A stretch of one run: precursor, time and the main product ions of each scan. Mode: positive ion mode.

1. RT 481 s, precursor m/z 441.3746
-----
441.3776|999
163.1476|448
203.1783|448
439.3071|448
149.1343|389
247.2136|389
423.3566|300
189.1601|295
221.1857|276
109.0989|246
147.1165|231
153.1287|226
123.1167|222
95.0853|212
388.2464|207
383.2975|202
439.3592|202
215.1821|197
271.2470|192
395.3680|192
424.3561|192
97.1009|182
-----

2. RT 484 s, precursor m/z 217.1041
-----
217.1034|999
149.0123|225
195.0984|136
109.0993|84
142.0650|74
158.0091|67
170.0112|57
-----

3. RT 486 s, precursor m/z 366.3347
-----
307.2636|999
366.3365|936
364.2563|205
308.2621|131
315.3879|107
161.1350|97
293.2523|92
93.0742|89
357.2260|89
275.2315|84
179.0141|81
242.0003|81
349.1835|79
83.0889|73
109.1021|71
343.2168|71
355.2296|68
167.0832|63
308.9666|63
79.0521|60
191.1830|60
149.1305|58
-----

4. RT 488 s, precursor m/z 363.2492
-----
363.2517|999
361.2317|309
307.2604|119
85.0745|76
104.0758|74
322.9946|62
116.0693|59
197.0085|59
337.2040|59
137.1413|57
239.1422|57
248.9040|57
179.1061|55
345.2904|55
150.0405|52
109.0984|50
81.0669|48
195.0904|48
243.2123|48
329.2670|48
95.0816|45
98.9853|45
-----

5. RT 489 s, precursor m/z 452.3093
-----
452.3141|999
280.2975|561
298.3071|105
120.0110|92
378.2715|80
81.0678|74
184.0699|73
162.0176|72
437.3111|68
149.1304|66
173.1348|63
271.1397|57
137.1305|53
434.3163|51
205.1941|50
155.0083|48
133.0855|45
416.2299|45
283.1976|44
177.1600|42
363.2997|42
143.0062|41
-----

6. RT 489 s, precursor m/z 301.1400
-----
301.1426|999
283.2020|88
239.8960|83
297.1920|83
299.2128|83
259.2808|80
283.2318|80
258.1528|78
109.0993|72
283.2510|72
283.1731|70
117.0658|67
124.1120|67
221.0999|67
133.0984|65
149.1281|62
210.9686|60
282.2829|60
112.0807|57
157.1029|54
191.1040|54
255.2849|54
-----

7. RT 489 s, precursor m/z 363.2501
-----
363.2506|999
361.2304|204
361.1619|89
84.0820|74
159.8481|70
191.0954|59
235.1392|59
109.0990|56
143.0643|56
149.1311|56
129.0869|52
258.1012|52
175.1102|50
237.0222|48
285.1691|48
307.2251|48
324.0977|46
352.7123|43
361.3126|41
99.1163|39
261.1462|37
303.0388|37
-----

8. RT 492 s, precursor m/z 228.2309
-----
228.2305|999
171.1062|73
159.0175|70
163.9679|63
-----

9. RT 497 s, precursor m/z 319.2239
-----
319.2261|999
159.1192|221
308.1889|195
135.1126|192
306.6876|174
306.1823|159
186.1169|138
201.1341|130
111.1181|127
257.1617|119
194.1008|116
219.1149|116
265.1661|116
121.1026|109
220.0748|109
247.0787|109
273.1164|109
287.1742|109
301.1352|109
301.2743|109
81.0705|101
105.0746|101
-----

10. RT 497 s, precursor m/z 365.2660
-----
363.2520|999
365.2672|608
307.2686|118
308.1740|87
335.2952|81
158.0008|72
167.1432|68
75.0446|66
212.0722|66
138.0510|61
109.1041|57
239.1282|57
131.0848|52
185.0788|52
353.1964|52
356.2380|52
346.3249|50
162.1322|48
257.2306|48
126.0877|44
102.0920|42
218.0389|42
-----

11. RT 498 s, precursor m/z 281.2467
-----
281.2478|999
225.1813|41
95.0863|34
177.1209|34
279.7192|33
223.1664|32
88.0434|31
252.2769|31
125.0529|28
151.0735|28
124.1193|27
225.1283|27
109.0606|26
79.0555|23
185.9911|23
109.0964|22
226.1921|22
108.0852|21
215.9829|21
-----

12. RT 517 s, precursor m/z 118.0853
-----
118.0862|999
77.0017|106
-----

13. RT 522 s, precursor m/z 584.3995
-----
566.3888|999
567.3948|344
584.4007|198
582.4159|110
137.0606|88
167.0730|75
479.3550|75
381.7540|54
445.3599|53
149.0956|49
417.3699|47
107.0917|46
123.0422|43
391.2111|40
420.1375|40
427.3593|40
477.3232|40
566.5178|40
231.0729|39
329.2751|39
407.3383|39
227.0692|38
-----

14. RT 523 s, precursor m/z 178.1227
-----
178.1203|999
167.0912|150
148.0639|145
119.0501|136
91.0532|104
-----

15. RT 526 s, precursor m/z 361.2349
-----
361.2330|999
359.2193|111
187.0394|101
296.1566|83
350.7975|80
342.2348|66
359.1909|62
359.2535|60
174.9874|58
195.1776|58
332.1942|58
131.0423|56
187.1064|56
199.9918|56
312.1132|50
359.1541|50
137.0571|47
233.1888|47
305.2567|47
301.1608|43
339.1936|43
279.2259|41
-----

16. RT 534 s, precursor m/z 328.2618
-----
326.3774|999
186.2254|161
91.0545|139
312.2542|114
85.1030|103
163.1503|101
107.0867|98
223.0728|98
142.9805|87
180.0887|87
231.2206|87
183.1189|84
219.2151|84
219.1508|82
141.0698|79
145.0990|79
211.0022|79
79.0526|76
118.9181|76
131.0841|76
185.1269|76
290.0901|73
-----

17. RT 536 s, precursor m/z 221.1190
-----
221.1214|999
131.0018|232
91.0543|177
149.0134|153
167.0180|149
121.1016|121
135.0957|118
181.0267|104
98.9745|101
119.0756|90
131.0859|90
189.1306|90
201.9586|90
155.0334|87
189.0436|87
212.0674|87
156.0612|83
164.0873|83
169.1034|83
146.0651|76
159.1202|76
147.1147|66
-----

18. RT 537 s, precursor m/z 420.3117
-----
137.0607|999
361.3065|868
201.1631|281
221.1234|237
367.1958|200
91.0520|169
155.0081|162
362.3112|153
81.0687|150
131.0875|144
157.1008|144
117.0683|140
185.1300|131
295.2469|131
133.1035|128
129.0677|125
146.0967|119
123.0411|115
131.0015|115
265.1647|115
213.1008|112
173.1296|109
-----

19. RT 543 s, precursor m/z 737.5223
-----
383.2445|999
383.7456|555
382.2437|549
384.2422|453
335.1664|326
378.2695|265
263.2368|232
381.7437|219
379.2722|215
384.7445|201
377.2652|171
382.7460|135
411.2051|122
409.2001|118
337.2742|114
336.1681|102
245.2278|81
334.1690|75
241.0208|69
561.3807|61
559.3776|59
385.2404|57
-----

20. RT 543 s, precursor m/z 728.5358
-----
377.2651|999
374.2579|177
378.2689|173
374.7596|86
551.3979|85
551.8977|54
375.2602|30
337.2046|29
243.1433|29
-----

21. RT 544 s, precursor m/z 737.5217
-----
383.2451|999
383.7457|544
384.2462|412
382.2445|370
378.2688|265
335.1663|220
381.7453|212
382.7454|204
384.7425|190
263.2347|168
380.2753|141
379.2706|130
377.2661|119
409.2082|115
245.2259|110
411.2019|93
337.2705|81
241.0205|61
560.3730|58
336.1678|54
558.8911|53
339.1772|51
-----

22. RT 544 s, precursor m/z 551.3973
-----
374.2581|999
374.7616|511
337.2061|241
375.2619|205
243.1436|121
149.0134|101
131.0013|99
319.1973|89
206.1232|67
197.1208|64
313.2666|63
375.7601|44
166.0557|38
112.0279|35
548.3846|35
338.2072|34
343.2355|33
167.0212|31
200.8165|31
376.2359|31
133.0924|30
114.0261|30
-----

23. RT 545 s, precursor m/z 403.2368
-----
403.2385|999
373.1906|166
188.1064|134
228.1384|111
388.2164|92
202.1222|89
173.0827|81
213.1142|66
174.0911|49
345.1599|49
401.2635|49
359.1773|39
229.1437|36
347.1759|35
333.1578|35
387.2085|32
189.1086|26
214.1188|25
346.1675|24
190.1210|21
372.1921|21
348.1855|20
-----

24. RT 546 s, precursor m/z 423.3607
-----
423.3641|999
201.1633|359
155.0123|263
147.1186|227
407.3330|205
421.2367|205
95.0820|176
405.3560|154
185.0556|132
121.1018|121
364.0333|117
149.1346|113
230.1686|113
272.1583|113
341.8971|106
421.2863|106
149.0908|102
202.1628|102
361.3008|102
271.2033|99
300.0980|99
132.0831|95
-----

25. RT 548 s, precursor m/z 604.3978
-----
216.0627|999
198.0509|112
604.3984|97
217.0673|58
137.0596|37
547.2302|24
474.2032|20
173.0242|20
-----

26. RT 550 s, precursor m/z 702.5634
-----
348.2865|999
377.2649|527
349.2920|167
378.2706|130
184.0721|55
379.2673|21
-----

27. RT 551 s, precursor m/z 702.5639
-----
348.2872|999
377.2661|570
349.2897|205
184.0731|102
378.2664|92
361.2335|58
357.2687|35
359.1461|31
350.3034|27
379.2719|24
-----

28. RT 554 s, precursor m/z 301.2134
-----
301.2151|999
83.0828|82
133.1004|75
95.0853|73
257.1858|73
218.0778|69
130.0892|63
264.9222|63
183.1179|60
140.0640|45
168.1028|45
199.1511|45
223.1613|45
179.1270|43
207.2063|43
285.2224|43
283.1666|41
169.0831|39
229.0903|39
166.0972|37
221.1412|37
265.2476|37
-----

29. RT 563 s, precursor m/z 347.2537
-----
347.2551|999
345.3333|77
111.0917|63
345.2459|54
323.6765|50
143.8126|49
310.1488|47
175.1346|46
132.0521|44
258.1372|43
169.9675|38
236.1037|38
111.1144|36
237.1698|35
257.1620|35
331.1827|35
329.2451|34
161.9661|31
206.0604|30
337.2519|28
343.8978|28
246.0445|26
-----

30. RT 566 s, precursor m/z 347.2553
-----
347.2559|999
345.2468|52
313.2036|29
342.7437|29
81.0682|27
123.0797|27
331.2064|26
119.0835|24
317.2422|24
324.7299|24
276.2636|23
344.8624|23
313.2774|22
116.9855|21
269.8933|19
345.3342|17
-----

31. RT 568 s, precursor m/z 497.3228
-----
155.0098|999
497.3215|841
229.0473|666
173.0214|331
98.9825|171
423.2923|156
156.0123|66
494.3510|63
230.0474|61
495.3390|53
137.1296|48
194.1129|43
225.2192|43
220.1113|41
484.3110|41
493.4654|40
110.1025|39
479.3133|38
469.3650|36
153.1656|35
165.1294|35
328.3340|35
-----

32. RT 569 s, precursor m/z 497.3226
-----
155.0097|999
229.0466|568
497.3241|497
173.0184|244
98.9840|214
495.3450|124
423.2857|74
325.3060|56
249.2537|51
478.3614|49
495.2945|44
157.0144|41
111.1148|41
137.0036|32
202.1758|32
139.1503|30
187.0593|30
244.1311|29
484.2971|28
353.2902|28
161.0510|25
75.0395|23
-----

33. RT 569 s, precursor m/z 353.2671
-----
353.2649|999
321.2423|211
125.0941|203
331.2965|199
256.8817|146
290.9081|146
332.9619|142
275.1865|138
311.1884|138
176.1515|134
252.1813|134
79.0526|130
95.0927|122
295.2841|118
309.2205|114
120.0862|110
123.1133|102
189.1649|102
231.1368|102
197.0983|97
210.9901|97
217.0783|97
-----

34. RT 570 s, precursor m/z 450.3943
-----
137.0588|999
389.3421|782
390.3461|174
138.0617|129
450.3952|68
151.0720|33
391.3438|31
448.2863|28
414.3411|20
-----

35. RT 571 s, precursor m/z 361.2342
-----
361.2365|999
344.2371|124
343.2268|97
317.1933|41
163.0741|38
184.0742|37
171.1351|36
312.1805|36
315.2299|36
114.0654|34
215.1494|34
334.3090|33
208.0807|30
243.0211|30
311.1857|30
209.0459|29
235.2026|29
325.2672|29
239.0183|27
323.2466|27
207.1124|26
272.0529|26
-----

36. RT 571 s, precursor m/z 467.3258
-----
188.0697|999
467.3284|816
205.0953|619
159.0922|535
146.0608|250
311.2970|148
183.0420|135
189.0725|130
369.3562|128
130.0633|114
206.0987|113
368.3494|96
449.3184|95
170.0617|93
160.0940|77
328.3149|77
118.0636|65
421.3266|65
144.0784|64
449.2546|64
131.0664|57
132.0810|57
-----

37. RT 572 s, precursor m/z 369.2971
-----
369.2979|999
309.2735|84
309.8943|67
181.0514|62
367.1752|62
179.1069|61
114.0881|49
326.1766|47
205.1907|44
331.0791|42
119.0887|40
161.1315|40
267.0688|40
113.0586|37
268.1779|37
327.1557|37
367.2567|37
231.2165|35
367.3061|35
259.2426|32
123.0419|30
346.1611|30
-----

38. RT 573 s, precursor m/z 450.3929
-----
137.0598|999
389.3411|894
390.3461|253
450.3924|54
138.0603|35
246.1039|22
389.2678|21
149.0930|20
-----

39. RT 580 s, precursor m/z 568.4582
-----
568.4575|999
368.3517|666
311.2955|273
123.1169|152
369.3537|141
423.3588|52
135.1176|45
394.3646|41
312.2935|39
328.3218|37
103.9621|29
565.4128|27
297.2429|26
370.3537|26
133.1037|25
251.0897|25
404.1331|25
535.2672|24
483.2248|24
124.1169|23
231.1181|23
425.3298|22
-----

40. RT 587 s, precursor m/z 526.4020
-----
142.0257|999
383.3650|121
523.3405|105
524.3519|97
263.2380|84
526.4016|82
147.1150|78
111.1175|64
185.1561|58
125.1270|51
155.0134|50
245.2252|48
345.2438|39
179.1810|38
143.0286|36
385.3573|36
341.3092|34
139.8335|33
430.2841|33
83.0873|32
148.1265|30
189.1709|29
-----

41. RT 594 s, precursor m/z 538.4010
-----
142.0256|999
397.3854|338
497.2750|104
161.1324|99
147.1146|88
538.4083|64
175.1482|63
135.1144|54
398.3827|46
498.2881|38
363.1714|31
81.0681|28
143.0231|28
475.2992|26
109.0982|24
131.0703|23
121.1013|23
123.1166|23
163.1504|22
-----

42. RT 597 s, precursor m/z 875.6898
-----
449.3379|999
467.3498|893
450.3378|365
428.3583|246
875.6876|236
468.3533|225
427.3539|170
201.1645|126
429.3653|102
445.3851|53
492.3228|53
409.3460|50
455.3021|49
190.1698|47
445.3103|42
873.4874|41
499.3175|39
447.3902|38
173.1304|37
451.3605|37
178.1670|36
151.1118|35
-----

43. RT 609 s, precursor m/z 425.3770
-----
425.3832|999
165.0874|228
177.1648|199
175.1474|184
135.1174|182
205.1956|178
217.1970|157
147.1173|151
155.0080|145
203.1800|144
407.3633|142
207.1744|113
109.1032|103
257.2258|96
97.0986|94
184.0687|92
215.1787|90
285.2597|86
423.3357|80
247.1796|78
297.2548|78
163.1514|75
-----

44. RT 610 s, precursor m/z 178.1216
-----
178.1205|999
119.0521|50
-----

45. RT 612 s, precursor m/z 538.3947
-----
142.0254|999
397.3676|323
538.3872|214
161.1301|69
366.3772|60
536.3818|54
398.3827|52
143.0292|46
147.1157|42
283.2822|40
520.3758|40
215.1785|39
535.2661|35
170.1522|30
258.2467|30
163.1444|28
237.1746|28
261.2446|28
369.3651|28
114.0913|27
367.3646|27
432.2193|27
-----

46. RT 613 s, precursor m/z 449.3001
-----
183.0399|999
429.3345|361
155.0106|302
109.1013|239
446.3916|198
449.3026|185
201.0543|170
447.1782|163
207.1055|160
177.0887|154
202.0607|151
430.3375|148
165.1675|129
137.0607|119
390.3477|119
428.7382|119
386.1053|116
161.0668|107
173.1296|104
187.1382|104
229.1369|101
438.2457|101
-----

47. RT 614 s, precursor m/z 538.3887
-----
142.0257|999
397.3719|643
538.3851|430
520.3701|202
535.2753|106
366.3751|104
398.3724|91
536.2665|67
184.0703|54
521.3846|54
149.1314|43
447.2078|40
177.1656|36
127.1507|35
135.1181|35
477.3363|35
123.1153|33
282.2733|32
133.1009|31
441.3691|29
367.3730|29
493.3510|29
-----

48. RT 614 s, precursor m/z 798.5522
-----
538.5185|999
536.5042|287
539.5209|247
537.5080|149
798.5581|77
520.5187|73
540.5283|63
326.3047|54
308.2963|53
266.2785|45
640.6135|41
470.3279|37
294.2833|36
184.0753|34
796.5255|31
502.5033|31
521.5135|26
327.3079|25
187.0355|23
-----

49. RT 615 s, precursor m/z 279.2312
-----
279.2330|999
99.0807|184
153.1256|115
147.1137|112
261.2153|110
105.0725|104
165.1256|97
95.0862|92
81.0674|82
137.1303|80
161.1009|67
137.0644|62
83.0861|59
163.1469|59
91.0561|57
132.0866|57
128.0782|54
130.0711|54
177.1585|53
135.1196|51
209.1592|51
113.0944|49
-----

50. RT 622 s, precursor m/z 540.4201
-----
142.0265|999
537.2810|621
538.2835|326
389.3411|160
137.0603|108
369.3378|86
449.2349|77
509.2855|74
421.2316|71
437.2617|69
508.2395|64
538.3930|61
397.3741|59
398.3957|52
143.0230|49
390.3429|46
537.1946|45
435.2126|37
109.1012|36
391.1690|34
161.1272|33
519.2579|31
-----

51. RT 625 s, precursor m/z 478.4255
-----
137.0592|999
417.3747|830
418.3770|299
478.4311|87
381.8374|27
138.0624|26
125.0610|24
349.3131|22
-----

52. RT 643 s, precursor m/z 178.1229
-----
178.1241|999
119.0496|140
118.0889|103
108.0816|95
135.1165|74
-----

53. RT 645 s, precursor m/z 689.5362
-----
357.2768|999
355.2623|517
281.2483|509
315.2516|442
279.2329|380
297.2433|317
313.2773|277
184.0699|275
261.2205|245
686.4918|232
373.2696|192
358.2840|190
331.2857|185
263.2355|175
299.2592|172
161.1326|165
687.4060|157
314.2735|150
337.2549|147
181.1602|145
353.2565|145
215.1817|142
-----

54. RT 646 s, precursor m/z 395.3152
-----
395.3170|999
377.3049|333
339.2450|302
135.1171|298
85.1013|217
99.1140|205
121.0973|201
169.0858|194
205.1227|194
341.2818|186
209.1208|178
256.1741|178
393.1707|178
237.1474|166
378.3149|163
81.0690|151
249.2240|151
213.0341|143
329.2306|143
375.3222|139
135.0687|132
195.1419|132
-----

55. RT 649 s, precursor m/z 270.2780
-----
270.2811|999
123.1196|78
99.1165|72
123.0700|67
114.0906|58
103.0701|56
85.1017|51
144.0936|49
83.0819|42
239.9377|38
-----

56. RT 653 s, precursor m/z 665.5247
-----
524.5048|999
665.5214|475
525.5079|391
216.0644|121
506.4946|104
312.2820|69
662.5092|62
523.4713|57
524.4374|55
294.2759|50
256.2685|46
218.0616|45
505.1578|44
527.5117|43
313.2806|41
507.4938|39
663.5016|39
270.2924|38
521.4816|38
526.5259|38
506.4377|37
298.2738|35
-----

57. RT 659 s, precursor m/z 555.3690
-----
197.0798|999
555.3704|414
237.1162|187
163.1484|135
154.0626|133
169.0832|133
177.0936|130
553.2273|130
170.1512|125
301.2945|125
505.3139|125
191.1127|122
151.1125|116
205.0945|111
209.0909|111
225.0896|111
537.3533|111
221.0793|106
147.1210|103
399.2538|103
332.1629|97
355.2254|97
-----

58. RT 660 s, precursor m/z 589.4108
-----
177.0542|999
589.4108|536
145.0276|185
586.4117|113
587.3869|68
149.0587|67
134.0344|65
149.1417|62
163.1488|54
223.1457|50
95.0836|49
587.5499|45
178.0617|44
294.1131|44
389.3149|42
101.0693|41
530.1471|41
587.4379|41
127.0771|40
231.1368|40
151.1502|38
173.0852|38
-----

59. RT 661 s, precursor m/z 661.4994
-----
661.4991|999
524.5041|939
522.4859|679
523.4884|320
525.5093|294
252.2641|97
659.4825|70
312.2942|64
313.2994|61
488.4859|59
165.1644|41
398.2629|36
314.0310|35
81.0317|34
248.0307|34
102.0707|33
139.1499|33
257.1285|33
317.0550|33
141.0927|32
434.2443|32
137.1059|31
-----

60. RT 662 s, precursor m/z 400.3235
-----
400.3239|999
285.2596|164
83.0865|67
398.3983|56
352.8318|54
197.1319|50
88.0777|45
238.1169|44
187.1049|42
208.2211|42
299.1203|39
353.2853|39
287.2491|38
238.9924|37
392.2275|36
85.1003|34
125.0914|34
336.6898|34
145.9807|33
371.2388|33
383.3373|33
149.1381|32
-----

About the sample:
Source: Mus musculus
MS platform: maXis
Health: autism spectrum disorder model
Project: CalTech murine model autism study 1st set
